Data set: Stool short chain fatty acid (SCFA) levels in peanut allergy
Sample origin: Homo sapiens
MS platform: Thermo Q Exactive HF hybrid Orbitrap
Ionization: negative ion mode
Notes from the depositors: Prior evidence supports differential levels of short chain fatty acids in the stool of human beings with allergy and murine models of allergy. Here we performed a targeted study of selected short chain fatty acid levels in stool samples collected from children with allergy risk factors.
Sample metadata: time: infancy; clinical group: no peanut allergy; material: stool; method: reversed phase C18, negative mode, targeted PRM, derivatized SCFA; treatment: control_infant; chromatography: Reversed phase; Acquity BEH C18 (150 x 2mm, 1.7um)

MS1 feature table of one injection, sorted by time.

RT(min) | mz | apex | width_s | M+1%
9.88 | 391.897 | 6.1e3 | 58 | -
9.88 | 299.149 | 8.5e3 | 30 | -
9.88 | 470.671 | 5.4e3 | 2 | -
9.88 | 228.963 | 5.0e3 | 19 | -
9.89 | 339.079 | 1.6e4 | 3 | -
9.89 | 242.875 | 1.0e4 | 9 | -
9.89 | 352.013 | 8.7e3 | 4 | -
9.89 | 339.911 | 6.8e3 | 5 | -
9.89 | 316.888 | 5.2e3 | 9 | -
9.89 | 298.157 | 2.5e4 | 37 | -
9.89 | 180.923 | 8.3e3 | 20 | -
9.89 | 173.944 | 7.0e3 | 37 | -
9.89 | 360.975 | 5.9e3 | 30 | -
9.89 | 310.862 | 5.9e3 | 13 | -
9.89 | 287.913 | 5.2e3 | 15 | -
9.89 | 256.937 | 5.0e3 | 3 | -
9.89 | 275.906 | 5.0e3 | 9 | -
9.89 | 168.920 | 4.9e3 | 8 | -
9.89 | 164.897 | 4.9e3 | 10 | -
9.90 | 284.932 | 5.7e3 | 5 | -
9.90 | 249.919 | 6.1e3 | 3 | -
9.90 | 317.893 | 5.8e3 | 15 | -
9.90 | 352.873 | 5.8e3 | 28 | -
9.90 | 363.876 | 6.0e3 | 6 | -
9.91 | 247.887 | 5.1e3 | 10 | -
9.91 | 431.229 | 8.1e3 | 3 | -
9.91 | 366.888 | 5.5e3 | 1 | -
9.91 | 355.856 | 4.8e3 | 3 | -
9.92 | 385.880 | 5.2e3 | 4 | -
9.93 | 181.016 | 1.1e4 | 17 | -
9.93 | 226.029 | 6.1e3 | 2 | -
9.93 | 183.913 | 6.0e3 | 6 | -
9.93 | 415.867 | 5.0e3 | 11 | -
9.93 | 186.914 | 4.8e3 | 11 | -
9.93 | 174.996 | 2.1e4 | 10 | -
9.93 | 241.145 | 5.6e3 | 5 | -
9.93 | 445.832 | 4.9e3 | 17 | -
9.94 | 207.984 | 5.1e3 | 23 | -
9.94 | 249.905 | 5.5e3 | 8 | -
9.94 | 309.870 | 5.2e3 | 10 | -
9.94 | 311.852 | 4.9e3 | 4 | -
9.95 | 263.890 | 5.9e3 | 12 | -
9.95 | 171.019 | 5.4e3 | 2 | -
9.96 | 180.929 | 8.4e3 | 6 | -
9.96 | 375.844 | 5.7e3 | 38 | -
9.97 | 166.955 | 8.0e3 | 30 | -
9.97 | 489.872 | 6.6e3 | 13 | -
9.97 | 356.112 | 5.2e3 | 2 | -
9.97 | 174.997 | 2.1e4 | 7 | -
9.97 | 235.990 | 1.3e4 | 21 | -
9.97 | 235.860 | 7.2e3 | 5 | -
9.97 | 433.837 | 5.5e3 | 13 | -
9.98 | 331.080 | 1.5e4 | 3 | -
9.98 | 251.126 | 1.3e4 | 3 | -
9.98 | 243.011 | 6.0e3 | 22 | -
9.98 | 399.001 | 5.6e3 | 2 | -
9.98 | 220.913 | 4.9e3 | 3 | -
9.98 | 327.897 | 6.6e3 | 67 | -
9.98 | 277.907 | 5.0e3 | 24 | -
9.98 | 295.882 | 4.8e3 | 10 | -
9.99 | 201.113 | 6.4e3 | 61 | -
9.99 | 380.923 | 5.2e3 | 2 | -
9.99 | 249.919 | 6.2e3 | 22 | -
10.00 | 199.899 | 8.9e3 | 11 | -
10.00 | 281.068 | 6.2e3 | 3 | -
10.00 | 191.930 | 5.3e3 | 8 | -
10.00 | 306.146 | 5.7e3 | 8 | -
10.00 | 336.176 | 1.1e4 | 6 | -
10.00 | 200.933 | 5.4e3 | 9 | -
10.00 | 284.932 | 5.2e3 | 7 | -
10.00 | 219.931 | 5.2e3 | 6 | -
10.01 | 256.939 | 7.9e3 | 11 | -
10.02 | 167.836 | 5.5e3 | 3 | -
10.02 | 227.967 | 4.8e3 | 10 | -
10.02 | 344.229 | 2.0e4 | 3 | -
10.03 | 278.971 | 5.3e3 | 3 | -
10.03 | 366.888 | 5.3e3 | 15 | -
10.03 | 355.894 | 4.8e3 | 1 | -
10.03 | 322.905 | 6.1e3 | 30 | -
10.03 | 317.892 | 5.6e3 | 10 | -
10.03 | 462.880 | 5.3e3 | 56 | -
10.03 | 407.188 | 5.2e3 | 2 | -
10.03 | 363.876 | 5.0e3 | 10 | -
10.04 | 479.146 | 7.0e3 | 3 | -
10.04 | 196.946 | 6.7e3 | 2 | -
10.04 | 273.924 | 6.6e3 | 28 | -
10.04 | 229.901 | 5.8e3 | 12 | -
10.04 | 444.892 | 5.7e3 | 16 | -
10.04 | 443.169 | 2.5e4 | 3 | 27
10.04 | 208.036 | 1.3e4 | 3 | -
10.04 | 204.937 | 5.3e3 | 38 | -
10.04 | 190.948 | 1.7e4 | 6 | -
10.04 | 293.180 | 6.3e3 | 13 | -
10.04 | 435.261 | 5.0e3 | 5 | -
10.04 | 256.102 | 5.0e3 | 5 | -
10.05 | 166.014 | 4.9e3 | 36 | -
10.05 | 191.107 | 4.8e3 | 10 | -
10.06 | 210.096 | 2.4e4 | 4 | -
10.06 | 393.096 | 4.9e3 | 2 | -
10.06 | 156.895 | 6.5e3 | 6 | -
10.07 | 339.912 | 7.4e3 | 14 | -
10.07 | 241.073 | 7.7e3 | 3 | -
10.07 | 258.936 | 6.6e3 | 9 | -
10.07 | 239.935 | 5.3e3 | 3 | -
10.08 | 215.930 | 2.6e4 | 3 | -
10.08 | 217.928 | 2.4e4 | 3 | -
10.08 | 277.184 | 1.3e4 | 15 | -
10.08 | 376.202 | 1.0e4 | 3 | -
10.08 | 330.085 | 2.7e4 | 3 | -
10.08 | 196.946 | 7.8e3 | 6 | -
10.08 | 393.081 | 6.1e3 | 3 | -
10.08 | 228.960 | 5.2e3 | 7 | -
10.09 | 187.934 | 5.8e3 | 16 | -
10.09 | 345.865 | 4.9e3 | 2 | -
10.09 | 190.948 | 1.9e4 | 4 | -
10.09 | 341.095 | 6.2e3 | 2 | -
10.09 | 331.088 | 4.9e3 | 3 | -
10.10 | 351.124 | 2.8e4 | 2 | 26
10.10 | 165.043 | 2.1e4 | 3 | -
10.10 | 227.042 | 1.5e4 | 3 | -
10.10 | 195.924 | 5.1e3 | 7 | -
10.10 | 338.826 | 1.4e4 | 5 | -
10.10 | 223.902 | 8.5e3 | 43 | -
10.10 | 278.971 | 5.9e3 | 10 | -
10.10 | 355.159 | 5.7e3 | 6 | -
10.10 | 239.129 | 5.1e3 | 19 | -
10.11 | 338.192 | 2.7e4 | 3 | 16
10.11 | 273.924 | 6.0e3 | 25 | -
10.11 | 203.023 | 5.3e3 | 1 | -
10.11 | 211.097 | 5.1e3 | 6 | -
10.11 | 441.893 | 4.8e3 | 18 | -
10.11 | 340.824 | 2.6e4 | 5 | -
10.11 | 475.860 | 5.0e3 | 8 | -
10.12 | 398.169 | 5.3e3 | 2 | -
10.12 | 156.895 | 5.2e3 | 5 | -
10.12 | 264.056 | 3.0e4 | 3 | -
10.12 | 342.822 | 1.3e4 | 5 | -
10.12 | 361.955 | 6.9e3 | 3 | -
10.12 | 219.931 | 5.8e3 | 11 | -
10.12 | 323.939 | 5.1e3 | 20 | -
10.13 | 215.010 | 2.2e4 | 3 | -
10.13 | 367.145 | 2.0e4 | 5 | -
10.13 | 482.205 | 7.6e3 | 2 | -
10.13 | 171.019 | 6.2e3 | 3 | -
10.14 | 199.899 | 6.8e3 | 6 | -
10.14 | 280.131 | 6.0e3 | 2 | -
10.14 | 316.888 | 5.4e3 | 9 | -
10.14 | 445.832 | 4.9e3 | 20 | -
10.14 | 174.997 | 2.0e4 | 4 | -
10.14 | 441.242 | 1.5e4 | 2 | -
10.14 | 235.992 | 1.2e4 | 4 | -
10.14 | 230.887 | 7.8e3 | 26 | -
10.14 | 489.830 | 4.9e3 | 9 | -
10.15 | 463.224 | 7.2e3 | 3 | -
10.15 | 181.017 | 7.2e3 | 6 | -
10.15 | 355.856 | 5.0e3 | 2 | -
10.15 | 207.976 | 4.9e3 | 11 | -
10.16 | 169.086 | 1.2e4 | 11 | -
10.16 | 317.108 | 7.8e3 | 3 | -
10.16 | 209.921 | 5.8e3 | 36 | -
10.16 | 191.931 | 5.0e3 | 8 | -
10.16 | 301.058 | 1.2e4 | 3 | -
10.16 | 341.197 | 5.5e3 | 3 | -
10.16 | 164.897 | 4.9e3 | 8 | -
10.16 | 410.878 | 5.1e3 | 23 | -
10.17 | 453.287 | 6.7e3 | 2 | -
10.17 | 272.944 | 5.1e3 | 39 | -
10.17 | 186.914 | 4.8e3 | 12 | -
10.17 | 314.090 | 9.0e3 | 4 | -
10.17 | 248.891 | 5.0e3 | 17 | -
10.18 | 165.055 | 1.4e4 | 8 | -
10.18 | 352.872 | 5.6e3 | 7 | -
10.18 | 256.192 | 7.6e3 | 2 | -
10.19 | 280.938 | 5.6e3 | 46 | -
10.20 | 322.141 | 1.4e4 | 3 | -
10.20 | 205.087 | 1.1e4 | 8 | -
10.20 | 210.937 | 5.6e3 | 30 | -
10.20 | 320.871 | 5.5e3 | 8 | -
10.20 | 416.847 | 5.0e3 | 10 | -
10.20 | 225.149 | 4.8e3 | 7 | -
10.20 | 364.878 | 6.3e3 | 22 | -
10.21 | 413.184 | 9.0e3 | 3 | -
10.21 | 269.053 | 8.3e3 | 3 | -
10.21 | 229.901 | 5.7e3 | 9 | -
10.21 | 433.837 | 5.5e3 | 23 | -
10.21 | 394.976 | 5.3e3 | 11 | -
10.21 | 360.975 | 5.0e3 | 17 | -
10.22 | 482.205 | 6.8e3 | 2 | -
10.23 | 487.195 | 1.6e4 | 3 | -
10.23 | 366.888 | 5.6e3 | 2 | -
10.23 | 327.191 | 5.4e3 | 15 | -
10.23 | 187.133 | 4.9e3 | 12 | -
10.23 | 210.929 | 4.9e3 | 4 | -
10.23 | 468.897 | 4.8e3 | 4 | -
10.23 | 199.899 | 8.9e3 | 2 | -
10.23 | 283.947 | 6.0e3 | 52 | -
10.23 | 232.998 | 5.0e3 | 6 | -
10.24 | 401.188 | 1.5e4 | 3 | -
10.24 | 348.860 | 5.8e3 | 6 | -
10.24 | 161.035 | 1.6e4 | 3 | -
10.25 | 374.168 | 1.1e4 | 3 | -
10.25 | 398.169 | 1.5e4 | 3 | -
10.26 | 403.161 | 7.4e3 | 3 | -
10.26 | 415.867 | 5.7e3 | 7 | -
10.26 | 475.860 | 5.0e3 | 1 | -
10.26 | 174.998 | 1.4e4 | 4 | -
10.26 | 410.861 | 4.8e3 | 7 | -
10.27 | 174.914 | 2.1e4 | 13 | -
10.27 | 371.150 | 1.1e4 | 3 | -
10.27 | 327.164 | 9.6e3 | 10 | -
10.27 | 312.837 | 4.9e3 | 10 | -
10.27 | 235.861 | 1.4e4 | 13 | -
10.27 | 217.963 | 1.2e4 | 3 | -
10.27 | 317.893 | 5.3e3 | 22 | -
10.28 | 196.946 | 8.2e3 | 12 | -
10.28 | 354.896 | 7.0e3 | 8 | -
10.28 | 200.933 | 5.3e3 | 38 | -
10.28 | 242.176 | 4.8e3 | 3 | -
10.28 | 318.093 | 2.5e4 | 3 | -
10.28 | 180.929 | 9.9e3 | 13 | -
10.28 | 187.934 | 6.2e3 | 24 | -
10.28 | 305.082 | 3.1e4 | 3 | 23
10.28 | 370.164 | 1.1e4 | 3 | -
10.28 | 381.089 | 8.4e3 | 2 | -
10.29 | 315.074 | 1.9e4 | 3 | -
10.29 | 199.899 | 6.5e3 | 8 | -
10.29 | 171.019 | 6.0e3 | 10 | -
10.30 | 378.070 | 7.5e3 | 3 | -
10.30 | 241.145 | 5.8e3 | 10 | -
10.31 | 323.115 | 2.1e4 | 3 | 20
10.31 | 495.334 | 7.9e3 | 2 | -
10.31 | 275.115 | 7.1e3 | 3 | -
10.31 | 369.121 | 6.2e3 | 3 | -
10.31 | 321.121 | 5.7e3 | 3 | -
10.32 | 318.146 | 8.5e3 | 3 | -
10.33 | 242.875 | 9.5e3 | 8 | -
10.33 | 201.932 | 5.0e3 | 16 | -
10.33 | 199.899 | 6.5e3 | 5 | -
10.33 | 226.900 | 5.3e3 | 2 | -
10.33 | 173.944 | 5.2e3 | 34 | -
10.34 | 489.872 | 5.4e3 | 27 | -
10.34 | 272.954 | 5.3e3 | 15 | -
10.34 | 301.935 | 5.3e3 | 34 | -
10.34 | 220.913 | 4.9e3 | 4 | -
10.34 | 386.173 | 1.9e4 | 2 | 24
10.34 | 292.871 | 6.3e3 | 6 | -
10.35 | 174.996 | 2.0e4 | 8 | -
10.35 | 199.002 | 4.9e3 | 11 | -
10.35 | 210.930 | 5.1e3 | 2 | -
10.36 | 327.218 | 1.3e4 | 3 | 25
10.36 | 295.882 | 5.1e3 | 11 | -
10.36 | 329.234 | 1.2e4 | 3 | -
10.36 | 199.134 | 7.9e3 | 9 | -
10.36 | 364.878 | 5.3e3 | 10 | -
10.36 | 191.930 | 4.8e3 | 2 | -
10.36 | 207.984 | 5.0e3 | 20 | -
10.37 | 235.990 | 1.3e4 | 7 | -
10.38 | 215.051 | 2.5e4 | 7 | -
10.38 | 181.016 | 1.0e4 | 8 | -
10.38 | 261.189 | 6.6e3 | 3 | -
10.39 | 379.080 | 1.2e4 | 3 | -
10.39 | 333.895 | 5.8e3 | 13 | -
10.39 | 271.902 | 5.0e3 | 27 | -
10.39 | 173.118 | 1.7e4 | 6 | -
10.39 | 217.144 | 1.0e4 | 9 | -
10.39 | 294.146 | 8.4e3 | 3 | -
10.39 | 196.946 | 6.4e3 | 3 | -
10.39 | 366.888 | 5.8e3 | 8 | -
10.39 | 243.011 | 5.8e3 | 9 | -
10.39 | 247.887 | 5.1e3 | 20 | -
10.40 | 257.819 | 6.4e3 | 5 | -
10.40 | 285.207 | 5.3e3 | 4 | -
10.41 | 435.895 | 5.0e3 | 12 | -
10.42 | 421.172 | 1.0e4 | 3 | -
10.42 | 380.923 | 5.8e3 | 18 | -
10.43 | 199.899 | 5.3e3 | 4 | -
10.43 | 183.913 | 5.0e3 | 10 | -
10.43 | 180.929 | 9.6e3 | 10 | -
10.43 | 196.946 | 8.0e3 | 4 | -
10.44 | 174.915 | 2.0e4 | 7 | -
10.44 | 327.218 | 1.2e4 | 3 | -
10.44 | 324.859 | 5.9e3 | 38 | -
10.44 | 320.871 | 4.8e3 | 3 | -
10.45 | 186.914 | 5.1e3 | 8 | -
10.46 | 235.862 | 1.2e4 | 7 | -
10.46 | 397.117 | 6.6e3 | 3 | -
10.46 | 235.988 | 5.6e3 | 2 | -
10.46 | 248.891 | 4.8e3 | 5 | -
10.46 | 199.899 | 7.4e3 | 10 | -
10.47 | 493.225 | 2.8e4 | 3 | 34
10.47 | 221.082 | 1.4e4 | 4 | -
10.47 | 350.173 | 6.7e3 | 3 | -
10.47 | 379.234 | 5.1e3 | 13 | -
10.48 | 329.090 | 1.3e4 | 3 | -
10.48 | 447.128 | 1.3e4 | 3 | -
10.48 | 181.017 | 9.4e3 | 4 | -
10.48 | 339.912 | 7.3e3 | 21 | -
10.49 | 312.837 | 5.7e3 | 7 | -
10.50 | 348.860 | 5.0e3 | 3 | -
10.52 | 215.010 | 2.1e4 | 1 | -
10.52 | 325.148 | 8.9e3 | 13 | -
10.52 | 171.946 | 5.6e3 | 21 | -
10.52 | 373.046 | 5.3e3 | 3 | -
10.52 | 248.887 | 5.1e3 | 4 | -
10.53 | 183.913 | 5.4e3 | 5 | -
10.53 | 495.334 | 4.8e3 | 2 | -
10.54 | 261.189 | 6.6e3 | 3 | -
10.54 | 321.121 | 4.9e3 | 2 | -
10.54 | 199.899 | 6.1e3 | 10 | -
10.54 | 367.080 | 9.4e3 | 3 | -
10.54 | 339.911 | 5.8e3 | 11 | -
10.55 | 313.148 | 1.1e4 | 3 | -
10.55 | 275.115 | 6.4e3 | 3 | -
10.55 | 395.190 | 8.7e3 | 3 | -
10.55 | 239.015 | 6.4e3 | 15 | -
10.56 | 333.895 | 5.8e3 | 2 | -
10.56 | 342.948 | 5.1e3 | 49 | -
10.57 | 493.161 | 1.5e4 | 2 | -
10.57 | 300.919 | 4.9e3 | 24 | -
10.57 | 362.173 | 1.3e4 | 2 | -
10.58 | 364.878 | 5.5e3 | 3 | -
10.58 | 425.169 | 6.2e3 | 2 | -
10.58 | 285.207 | 4.9e3 | 9 | -
10.59 | 290.198 | 2.1e4 | 8 | -
10.59 | 283.947 | 5.5e3 | 9 | -
10.59 | 319.231 | 5.3e3 | 9 | -
10.59 | 432.153 | 1.5e4 | 3 | -
10.59 | 437.145 | 1.1e4 | 2 | -
10.59 | 435.172 | 8.2e3 | 3 | -
10.59 | 317.892 | 5.1e3 | 13 | -
10.59 | 441.893 | 4.8e3 | 2 | -
10.59 | 468.897 | 4.8e3 | 18 | -
10.60 | 270.089 | 2.4e4 | 3 | 18
10.60 | 405.134 | 1.2e4 | 3 | -
10.60 | 368.056 | 7.2e3 | 3 | -
10.60 | 408.153 | 7.2e3 | 4 | -
10.60 | 385.014 | 5.7e3 | 2 | -
10.60 | 280.899 | 5.2e3 | 28 | -
10.60 | 453.286 | 3.1e4 | 3 | 22
10.60 | 350.045 | 7.4e3 | 3 | -
10.60 | 277.907 | 5.9e3 | 24 | -
10.61 | 318.107 | 3.2e4 | 3 | 12
10.61 | 395.043 | 1.1e4 | 2 | -
10.61 | 364.113 | 8.0e3 | 3 | -
10.61 | 359.190 | 5.9e3 | 2 | -
10.61 | 440.164 | 5.6e3 | 3 | -
10.61 | 211.097 | 5.3e3 | 12 | -
10.61 | 347.011 | 2.7e4 | 3 | -
10.61 | 351.124 | 2.4e4 | 3 | -
10.61 | 227.129 | 2.3e4 | 4 | 18
10.61 | 287.100 | 2.2e4 | 3 | -
10.61 | 463.030 | 1.5e4 | 3 | -
10.61 | 327.218 | 6.3e3 | 4 | -
10.61 | 411.855 | 5.4e3 | 19 | -
10.61 | 330.046 | 5.4e3 | 2 | -
10.61 | 228.960 | 5.0e3 | 11 | -
10.62 | 349.008 | 1.9e4 | 3 | -
10.62 | 283.101 | 1.5e4 | 5 | -
10.62 | 305.119 | 1.3e4 | 3 | -
10.62 | 475.268 | 5.3e3 | 2 | -
10.62 | 242.875 | 1.0e4 | 5 | -
10.62 | 352.045 | 7.2e3 | 3 | -
10.62 | 315.058 | 2.0e4 | 3 | -
10.62 | 339.911 | 7.7e3 | 9 | -
10.62 | 435.895 | 4.9e3 | 5 | -
10.62 | 257.857 | 4.8e3 | 10 | -
10.63 | 297.047 | 2.3e4 | 3 | -
10.63 | 174.916 | 6.3e3 | 2 | -
10.63 | 329.234 | 1.2e4 | 4 | -
10.63 | 196.946 | 8.3e3 | 14 | -
10.63 | 475.198 | 5.2e3 | 3 | -
10.64 | 366.167 | 7.4e3 | 2 | -
10.64 | 322.905 | 5.9e3 | 36 | -
10.64 | 307.875 | 4.9e3 | 7 | -
10.64 | 201.932 | 4.8e3 | 19 | -
10.64 | 380.995 | 7.1e3 | 2 | -
10.65 | 472.831 | 4.8e3 | 11 | -
10.66 | 320.081 | 2.9e4 | 3 | 20
10.66 | 174.998 | 1.7e4 | 6 | -
10.66 | 235.992 | 1.0e4 | 6 | -
10.66 | 181.017 | 8.3e3 | 6 | -
10.66 | 352.092 | 7.5e3 | 3 | -
10.66 | 274.882 | 5.5e3 | 7 | -
10.67 | 452.133 | 5.4e3 | 2 | -
10.68 | 212.020 | 5.3e3 | 31 | -
10.68 | 285.992 | 5.3e3 | 7 | -
10.68 | 427.111 | 4.9e3 | 10 | -
10.70 | 247.963 | 4.8e3 | 8 | -
10.70 | 379.234 | 5.0e3 | 11 | -
10.71 | 235.861 | 1.3e4 | 23 | -
10.71 | 410.878 | 5.2e3 | 18 | -
10.71 | 261.914 | 5.1e3 | 6 | -
10.71 | 208.072 | 2.8e4 | 3 | -
10.71 | 255.151 | 2.2e4 | 3 | -
10.71 | 180.929 | 9.7e3 | 22 | -
10.71 | 435.895 | 5.3e3 | 16 | -
10.71 | 185.118 | 5.0e3 | 7 | -
10.71 | 242.176 | 4.8e3 | 3 | -
10.72 | 218.057 | 1.0e4 | 3 | -
10.72 | 161.913 | 4.9e3 | 8 | -
